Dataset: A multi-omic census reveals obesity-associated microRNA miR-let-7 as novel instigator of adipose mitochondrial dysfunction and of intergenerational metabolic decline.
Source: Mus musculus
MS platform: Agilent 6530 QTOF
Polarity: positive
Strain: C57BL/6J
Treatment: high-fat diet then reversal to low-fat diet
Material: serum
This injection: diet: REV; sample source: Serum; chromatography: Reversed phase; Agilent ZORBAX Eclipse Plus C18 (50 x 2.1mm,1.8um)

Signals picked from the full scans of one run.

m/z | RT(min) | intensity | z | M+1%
139.965 | 4.02 | 7.6e2 | - | -
463.107 | 4.02 | 3.2e3 | 1 | 40
305.024 | 4.02 | 2.9e3 | - | -
493.909 | 4.02 | 2.5e3 | 3 | 82
140.067 | 4.02 | 2.5e3 | - | -
651.224 | 4.02 | 2.0e3 | 1 | 43
447.134 | 4.02 | 1.9e3 | - | -
511.136 | 4.02 | 1.5e3 | - | -
842.327 | 4.02 | 1.5e3 | - | -
637.235 | 4.02 | 1.4e3 | - | -
655.284 | 4.02 | 1.3e3 | 1 | 32
307.128 | 4.02 | 1.1e3 | - | -
77.039 | 4.02 | 9.1e2 | - | -
431.167 | 4.02 | 8.7e2 | - | -
505.110 | 4.02 | 8.3e2 | - | -
237.123 | 4.02 | 7.3e2 | - | -
740.355 | 4.03 | 3.4e3 | 2 | 82
654.644 | 4.03 | 1.3e3 | - | -
790.438 | 4.03 | 7.6e2 | - | -
415.045 | 4.03 | 6.8e2 | - | -
1012.944 | 4.03 | 1.1e3 | 2 | 171
263.075 | 4.03 | 9.6e2 | - | -
150.525 | 4.03 | 9.0e2 | - | -
450.468 | 4.04 | 1.5e3 | - | -
608.264 | 4.04 | 1.0e3 | 3 | 64
928.372 | 4.04 | 6.8e2 | - | -
450.215 | 4.04 | 3.6e3 | - | -
917.896 | 4.04 | 3.3e3 | 2 | 110
276.180 | 4.04 | 2.5e3 | - | -
925.379 | 4.04 | 2.0e3 | - | -
661.326 | 4.04 | 1.7e3 | 1 | 32
593.612 | 4.04 | 1.3e3 | - | -
617.254 | 4.04 | 1.3e3 | - | -
924.892 | 4.04 | 9.4e2 | - | -
429.154 | 4.04 | 7.5e2 | - | -
471.200 | 4.04 | 6.9e2 | - | -
606.942 | 4.05 | 3.5e3 | 3 | 92
463.695 | 4.05 | 3.4e3 | 2 | 34
612.268 | 4.05 | 3.1e3 | 3 | 77
459.453 | 4.05 | 3.0e3 | 2 | 36
455.954 | 4.05 | 2.6e3 | 2 | 51
936.873 | 4.05 | 1.2e3 | 2 | 89
866.298 | 4.05 | 1.2e3 | - | -
675.844 | 4.05 | 9.0e2 | - | -
463.444 | 4.05 | 4.2e3 | 2 | 48
920.902 | 4.05 | 2.0e3 | - | -
459.704 | 4.05 | 1.7e3 | - | -
844.314 | 4.05 | 1.7e3 | 1 | 58
217.101 | 4.05 | 1.3e3 | - | -
456.204 | 4.06 | 2.9e3 | - | -
445.254 | 4.06 | 1.5e3 | - | -
349.154 | 4.06 | 1.3e3 | - | -
463.191 | 4.06 | 1.3e3 | - | -
90.506 | 4.06 | 1.1e3 | - | -
465.177 | 4.07 | 4.0e3 | - | -
195.078 | 4.07 | 1.2e3 | - | -
847.363 | 4.07 | 1.1e3 | - | -
217.105 | 4.07 | 9.8e2 | - | -
263.078 | 4.07 | 9.5e2 | - | -
281.113 | 4.07 | 9.3e2 | - | -
132.098 | 4.07 | 2.7e3 | - | -
230.060 | 4.07 | 2.0e3 | - | -
202.066 | 4.07 | 1.7e3 | - | -
140.070 | 4.07 | 1.3e3 | - | -
889.511 | 4.07 | 1.0e3 | - | -
178.123 | 4.07 | 1.0e3 | - | -
860.381 | 4.07 | 7.4e2 | - | -
283.131 | 4.08 | 2.2e3 | - | -
385.218 | 4.08 | 1.5e3 | - | -
136.059 | 4.08 | 7.3e2 | - | -
113.963 | 4.08 | 7.0e2 | - | -
103.042 | 4.08 | 6.9e2 | - | -
613.271 | 4.08 | 2.0e3 | - | -
859.382 | 4.08 | 1.0e3 | 2 | 93
338.176 | 4.08 | 7.6e2 | - | -
341.043 | 4.09 | 4.0e3 | - | -
416.214 | 4.09 | 2.0e3 | - | -
437.161 | 4.09 | 8.4e2 | - | -
84.960 | 4.09 | 7.8e2 | - | -
362.172 | 4.09 | 7.8e2 | - | -
908.298 | 4.09 | 3.2e3 | 2 | 76
143.106 | 4.09 | 2.9e3 | - | -
601.206 | 4.09 | 2.9e3 | - | -
911.807 | 4.09 | 1.7e3 | 2 | 57
991.366 | 4.09 | 1.4e3 | 2 | 95
601.870 | 4.09 | 1.3e3 | - | -
928.264 | 4.09 | 1.1e3 | - | -
915.776 | 4.09 | 1.0e3 | - | -
480.244 | 4.09 | 9.9e2 | - | -
195.120 | 4.09 | 9.6e2 | - | -
732.385 | 4.09 | 9.1e2 | - | -
641.282 | 4.09 | 7.6e2 | - | -
125.095 | 4.09 | 7.0e2 | - | -
460.273 | 4.10 | 1.5e3 | - | -
919.284 | 4.10 | 8.8e2 | 2 | 112
605.863 | 4.10 | 2.2e3 | 3 | 89
927.272 | 4.10 | 1.1e3 | - | -
365.175 | 4.10 | 9.7e2 | - | -
897.837 | 4.10 | 8.8e2 | - | -
512.245 | 4.11 | 4.2e3 | 1 | 18
533.174 | 4.11 | 3.8e3 | - | -
430.265 | 4.11 | 1.2e3 | - | -
360.217 | 4.11 | 1.1e3 | - | -
230.101 | 4.11 | 9.0e2 | - | -
640.335 | 4.11 | 6.9e2 | 3 | 122
539.186 | 4.11 | 3.7e3 | 1 | 20
952.487 | 4.11 | 3.6e3 | 1 | 46
133.086 | 4.11 | 2.4e3 | - | -
853.803 | 4.11 | 1.4e3 | 2 | 95
177.111 | 4.11 | 1.1e3 | - | -
549.141 | 4.11 | 8.6e2 | - | -
116.977 | 4.12 | 1.1e3 | - | -
738.775 | 4.12 | 9.1e2 | 2 | 96
222.101 | 4.13 | 2.1e3 | - | -
122.964 | 4.13 | 1.3e3 | - | -
89.060 | 4.13 | 1.3e3 | - | -
129.054 | 4.13 | 8.7e2 | - | -
244.079 | 4.13 | 2.0e3 | - | -
129.056 | 4.13 | 8.5e2 | - | -
666.305 | 4.13 | 8.3e2 | - | -
218.079 | 4.14 | 3.9e3 | - | -
81.522 | 4.14 | 2.6e3 | - | -
303.106 | 4.14 | 2.0e3 | - | -
158.098 | 4.14 | 2.0e3 | - | -
178.085 | 4.14 | 1.5e3 | - | -
159.966 | 4.14 | 7.8e2 | - | -
265.155 | 4.14 | 7.1e2 | - | -
190.050 | 4.14 | 1.8e3 | - | -
420.239 | 4.14 | 1.6e3 | 2 | 52
514.286 | 4.14 | 1.5e3 | - | -
263.141 | 4.14 | 1.2e3 | - | -
621.279 | 4.14 | 9.7e2 | - | -
223.992 | 4.14 | 9.2e2 | - | -
186.112 | 4.15 | 2.1e3 | - | -
531.179 | 4.15 | 1.4e3 | 1 | 23
178.120 | 4.15 | 1.1e3 | - | -
251.149 | 4.15 | 9.2e2 | - | -
154.972 | 4.15 | 8.1e2 | - | -
168.055 | 4.15 | 7.6e2 | - | -
509.201 | 4.15 | 2.0e3 | - | -
659.245 | 4.15 | 1.8e3 | - | -
145.049 | 4.15 | 1.3e3 | - | -
217.102 | 4.15 | 8.4e2 | - | -
172.097 | 4.15 | 7.2e2 | - | -
103.040 | 4.16 | 1.6e3 | - | -
559.094 | 4.16 | 3.4e3 | - | -
267.144 | 4.16 | 3.2e3 | - | -
699.111 | 4.16 | 2.6e3 | - | -
408.219 | 4.16 | 2.5e3 | - | -
357.091 | 4.16 | 1.3e3 | - | -
116.976 | 4.16 | 1.2e3 | - | -
172.958 | 4.16 | 9.8e2 | - | -
98.983 | 4.16 | 9.6e2 | - | -
408.727 | 4.16 | 9.1e2 | - | -
149.988 | 4.16 | 9.0e2 | - | -
698.864 | 4.17 | 3.4e3 | 2 | 52
245.101 | 4.17 | 2.7e3 | - | -
223.118 | 4.17 | 1.7e3 | - | -
460.241 | 4.17 | 1.4e3 | - | -
240.145 | 4.17 | 1.4e3 | - | -
698.610 | 4.17 | 1.3e3 | - | -
465.192 | 4.17 | 1.3e3 | - | -
931.145 | 4.17 | 9.7e2 | 3 | 167
274.113 | 4.17 | 8.9e2 | - | -
466.247 | 4.18 | 3.3e3 | - | -
466.078 | 4.18 | 2.8e3 | 3 | 110
698.622 | 4.18 | 2.1e3 | - | -
179.991 | 4.18 | 1.7e3 | - | -
559.895 | 4.18 | 1.6e3 | - | -
466.581 | 4.18 | 1.4e3 | - | -
84.962 | 4.18 | 8.6e2 | - | -
151.036 | 4.18 | 8.0e2 | - | -
434.199 | 4.18 | 3.2e3 | 1 | 21
412.218 | 4.18 | 2.1e3 | - | -
429.244 | 4.18 | 1.7e3 | 1 | 22
127.038 | 4.18 | 1.4e3 | - | -
136.053 | 4.18 | 1.1e3 | - | -
577.201 | 4.19 | 3.6e3 | 1 | 32
226.165 | 4.19 | 2.9e3 | - | -
140.069 | 4.19 | 1.7e3 | - | -
61.008 | 4.19 | 1.7e3 | - | -
206.152 | 4.19 | 1.1e3 | - | -
178.124 | 4.19 | 9.7e2 | - | -
166.085 | 4.19 | 9.4e2 | - | -
419.314 | 4.19 | 7.4e2 | - | -
599.181 | 4.19 | 7.2e2 | - | -
139.963 | 4.19 | 6.8e2 | - | -
113.059 | 4.19 | 1.8e3 | - | -
120.080 | 4.19 | 6.8e2 | - | -
114.065 | 4.20 | 3.1e3 | - | -
333.117 | 4.20 | 2.1e3 | - | -
559.698 | 4.20 | 1.2e3 | - | -
167.015 | 4.20 | 1.2e3 | - | -
225.111 | 4.20 | 1.1e3 | - | -
218.969 | 4.20 | 1.0e3 | - | -
218.173 | 4.20 | 9.2e2 | - | -
167.104 | 4.20 | 7.0e2 | - | -
310.977 | 4.20 | 2.2e3 | - | -
249.158 | 4.20 | 1.1e3 | - | -
274.110 | 4.21 | 2.5e3 | - | -
275.115 | 4.21 | 1.4e3 | - | -
195.121 | 4.21 | 9.3e2 | - | -
404.241 | 4.21 | 8.7e2 | - | -
227.176 | 4.21 | 8.1e2 | - | -
82.024 | 4.21 | 8.1e2 | - | -
201.123 | 4.21 | 2.2e3 | - | -
472.780 | 4.21 | 1.8e3 | - | -
366.167 | 4.21 | 1.7e3 | - | -
186.077 | 4.21 | 7.0e2 | - | -
141.092 | 4.22 | 1.5e3 | - | -
144.063 | 4.22 | 1.4e3 | - | -
160.098 | 4.22 | 1.1e3 | - | -
89.060 | 4.22 | 1.0e3 | - | -
177.112 | 4.22 | 8.1e2 | - | -
130.965 | 4.22 | 7.9e2 | - | -
116.069 | 4.22 | 7.1e2 | - | -
224.128 | 4.22 | 6.9e2 | - | -
713.330 | 4.23 | 4.2e3 | 2 | 61
284.112 | 4.23 | 3.7e3 | - | -
223.117 | 4.23 | 1.5e3 | - | -
912.887 | 4.23 | 1.0e3 | 2 | 75
601.599 | 4.23 | 9.2e2 | 3 | 64
356.162 | 4.23 | 7.5e2 | - | -
340.184 | 4.23 | 3.8e3 | - | -
245.101 | 4.23 | 3.0e3 | - | -
575.209 | 4.23 | 2.9e3 | 1 | 22
972.438 | 4.23 | 2.1e3 | 1 | 49
437.204 | 4.23 | 1.3e3 | - | -
83.050 | 4.23 | 9.8e2 | - | -
847.827 | 4.24 | 3.2e3 | 2 | 80
416.929 | 4.24 | 1.6e3 | - | -
417.173 | 4.24 | 1.4e3 | - | -
240.144 | 4.24 | 1.2e3 | - | -
565.224 | 4.24 | 1.1e3 | - | -
879.442 | 4.24 | 2.5e3 | 1 | 50
840.342 | 4.24 | 2.4e3 | 2 | 60
560.233 | 4.24 | 2.4e3 | 3 | 84
424.419 | 4.24 | 2.2e3 | 2 | 50
555.568 | 4.24 | 2.1e3 | 3 | 86
424.670 | 4.24 | 1.9e3 | - | -
810.901 | 4.24 | 1.5e3 | - | -
420.925 | 4.24 | 1.1e3 | - | -
555.235 | 4.24 | 1.0e3 | - | -
812.776 | 4.24 | 9.0e2 | - | -
800.489 | 4.24 | 7.0e2 | - | -
662.308 | 4.25 | 3.9e3 | 2 | 66
420.678 | 4.25 | 1.3e3 | - | -
529.174 | 4.25 | 8.1e2 | - | -
599.122 | 4.25 | 3.0e3 | - | -
748.154 | 4.25 | 2.5e3 | 2 | 141
997.868 | 4.25 | 2.3e3 | - | -
718.324 | 4.25 | 1.6e3 | - | -
656.321 | 4.25 | 1.4e3 | 1 | 56
738.740 | 4.25 | 1.3e3 | - | -
156.102 | 4.25 | 1.1e3 | - | -
440.225 | 4.25 | 1.0e3 | 2 | 86
504.261 | 4.25 | 1.0e3 | - | -
509.219 | 4.25 | 8.8e2 | - | -
245.184 | 4.25 | 7.9e2 | - | -
749.394 | 4.25 | 6.8e2 | - | -
851.365 | 4.25 | 6.7e2 | - | -
830.245 | 4.26 | 3.8e3 | 2 | 79
997.202 | 4.26 | 1.7e3 | 1 | 89
599.323 | 4.26 | 1.5e3 | - | -
837.237 | 4.26 | 7.5e2 | - | -
598.922 | 4.26 | 2.0e3 | - | -
486.584 | 4.26 | 1.8e3 | 3 | 68
735.776 | 4.26 | 1.7e3 | 2 | 78
740.366 | 4.26 | 1.6e3 | - | -
837.730 | 4.26 | 1.5e3 | - | -
741.360 | 4.26 | 1.3e3 | - | -
473.265 | 4.26 | 1.0e3 | - | -
261.130 | 4.26 | 8.2e2 | - | -
834.746 | 4.26 | 7.8e2 | - | -
734.863 | 4.26 | 7.3e2 | - | -
569.291 | 4.27 | 1.6e3 | - | -
76.041 | 4.27 | 1.5e3 | - | -
262.164 | 4.27 | 1.4e3 | - | -
401.247 | 4.27 | 8.6e2 | - | -
849.216 | 4.27 | 6.9e2 | 2 | 111
160.098 | 4.27 | 4.1e3 | - | -
685.858 | 4.27 | 1.6e3 | - | -
311.169 | 4.27 | 1.6e3 | - | -
597.786 | 4.27 | 1.5e3 | 2 | 90
550.325 | 4.27 | 1.1e3 | 2 | 80
147.075 | 4.27 | 7.2e2 | - | -
347.133 | 4.28 | 3.7e3 | - | -
284.148 | 4.28 | 1.7e3 | - | -
621.242 | 4.28 | 1.6e3 | - | -
781.333 | 4.28 | 1.3e3 | 2 | 72
619.234 | 4.29 | 2.1e3 | - | -
597.257 | 4.29 | 1.4e3 | - | -
145.046 | 4.29 | 9.8e2 | - | -
144.081 | 4.30 | 3.6e3 | - | -
101.078 | 4.30 | 1.6e3 | - | -
373.242 | 4.30 | 1.6e3 | - | -
800.420 | 4.30 | 1.2e3 | 3 | 100
98.983 | 4.30 | 7.8e2 | - | -
652.796 | 4.31 | 4.2e3 | 2 | 74
182.985 | 4.31 | 3.7e3 | - | -
665.257 | 4.31 | 1.9e3 | - | -
411.191 | 4.31 | 1.1e3 | - | -
336.136 | 4.31 | 8.4e2 | - | -
325.145 | 4.31 | 3.3e3 | 2 | 33
273.089 | 4.31 | 1.1e3 | - | -
257.098 | 4.31 | 9.9e2 | - | -
147.077 | 4.31 | 7.8e2 | - | -
139.964 | 4.31 | 6.8e2 | - | -
114.066 | 4.32 | 2.9e3 | - | -
154.966 | 4.32 | 7.2e2 | - | -
84.959 | 4.32 | 8.6e2 | - | -
1002.530 | 4.32 | 7.6e2 | - | -
668.859 | 4.33 | 3.3e3 | 3 | 89
802.827 | 4.33 | 2.9e3 | - | -
802.427 | 4.33 | 2.8e3 | - | -
1003.030 | 4.33 | 2.3e3 | - | -
179.129 | 4.33 | 2.3e3 | - | -
219.042 | 4.33 | 1.8e3 | - | -
803.021 | 4.33 | 1.8e3 | - | -
1002.781 | 4.33 | 1.7e3 | 2 | 81
97.969 | 4.33 | 1.5e3 | - | -
803.227 | 4.33 | 1.5e3 | - | -
668.683 | 4.33 | 1.4e3 | - | -
1003.534 | 4.33 | 1.3e3 | - | -
81.938 | 4.33 | 1.2e3 | - | -
167.014 | 4.33 | 1.1e3 | - | -
802.230 | 4.33 | 1.0e3 | - | -
136.055 | 4.33 | 9.8e2 | - | -
109.077 | 4.33 | 7.8e2 | - | -
340.175 | 4.33 | 7.7e2 | - | -
669.020 | 4.34 | 3.6e3 | - | -
802.628 | 4.34 | 3.4e3 | - | -
710.787 | 4.34 | 1.1e3 | - | -
517.296 | 4.34 | 1.0e3 | - | -
172.958 | 4.34 | 8.1e2 | - | -
1008.514 | 4.34 | 7.3e2 | 2 | 61
90.008 | 4.34 | 9.6e2 | - | -
663.264 | 4.34 | 7.0e2 | - | -
223.991 | 4.35 | 1.1e3 | - | -
375.151 | 4.35 | 1.0e3 | - | -
373.150 | 4.35 | 7.8e2 | - | -
710.585 | 4.35 | 7.2e2 | - | -
276.066 | 4.35 | 3.7e3 | - | -
245.188 | 4.35 | 3.5e3 | - | -
61.008 | 4.35 | 1.5e3 | - | -
192.101 | 4.35 | 1.3e3 | - | -
195.995 | 4.35 | 9.8e2 | - | -
259.114 | 4.35 | 9.2e2 | - | -
263.081 | 4.35 | 8.0e2 | - | -
647.341 | 4.35 | 7.5e2 | - | -
261.098 | 4.36 | 4.2e3 | - | -
765.379 | 4.36 | 2.7e3 | 1 | 37
116.977 | 4.36 | 1.4e3 | - | -
178.123 | 4.36 | 1.0e3 | - | -
344.681 | 4.36 | 3.4e3 | - | -
358.147 | 4.36 | 2.5e3 | 2 | 33
179.991 | 4.36 | 1.3e3 | - | -
421.171 | 4.36 | 1.1e3 | - | -
709.283 | 4.36 | 9.7e2 | - | -
377.178 | 4.37 | 4.0e3 | 1 | 27
125.060 | 4.37 | 1.3e3 | - | -
231.110 | 4.37 | 1.1e3 | - | -
743.896 | 4.37 | 8.9e2 | 2 | 121
430.719 | 4.37 | 2.0e3 | 2 | 66
225.079 | 4.37 | 1.9e3 | - | -
882.421 | 4.37 | 6.9e2 | - | -
289.126 | 4.38 | 3.6e3 | - | -
391.157 | 4.38 | 3.5e3 | - | -
567.119 | 4.38 | 1.4e3 | - | -
774.705 | 4.38 | 1.0e3 | 3 | 138
263.092 | 4.38 | 1.0e3 | - | -
312.145 | 4.38 | 8.5e2 | - | -
356.193 | 4.38 | 4.0e3 | 1 | 23
284.170 | 4.38 | 3.5e3 | - | -
289.130 | 4.38 | 3.5e3 | - | -
453.210 | 4.38 | 3.2e3 | 1 | 28
114.071 | 4.38 | 3.0e3 | - | -
257.102 | 4.38 | 1.9e3 | - | -
581.283 | 4.38 | 1.8e3 | 2 | 81
134.062 | 4.38 | 1.7e3 | - | -
76.039 | 4.38 | 1.6e3 | - | -
349.990 | 4.38 | 1.3e3 | - | -
257.981 | 4.38 | 1.2e3 | - | -
428.189 | 4.38 | 1.0e3 | - | -
582.032 | 4.38 | 1.0e3 | - | -
345.988 | 4.38 | 9.3e2 | - | -
232.122 | 4.38 | 7.7e2 | - | -
385.760 | 4.39 | 2.6e3 | - | -
105.035 | 4.39 | 2.1e3 | - | -
308.962 | 4.39 | 1.3e3 | - | -
292.991 | 4.39 | 9.1e2 | - | -
339.164 | 4.39 | 8.6e2 | - | -
156.045 | 4.39 | 8.2e2 | - | -
223.994 | 4.39 | 8.1e2 | - | -
274.187 | 4.39 | 7.0e2 | - | -
223.988 | 4.40 | 1.0e3 | - | -
419.313 | 4.40 | 8.3e2 | - | -
114.128 | 4.40 | 3.4e3 | - | -
476.273 | 4.40 | 1.3e3 | - | -
77.040 | 4.40 | 1.2e3 | - | -
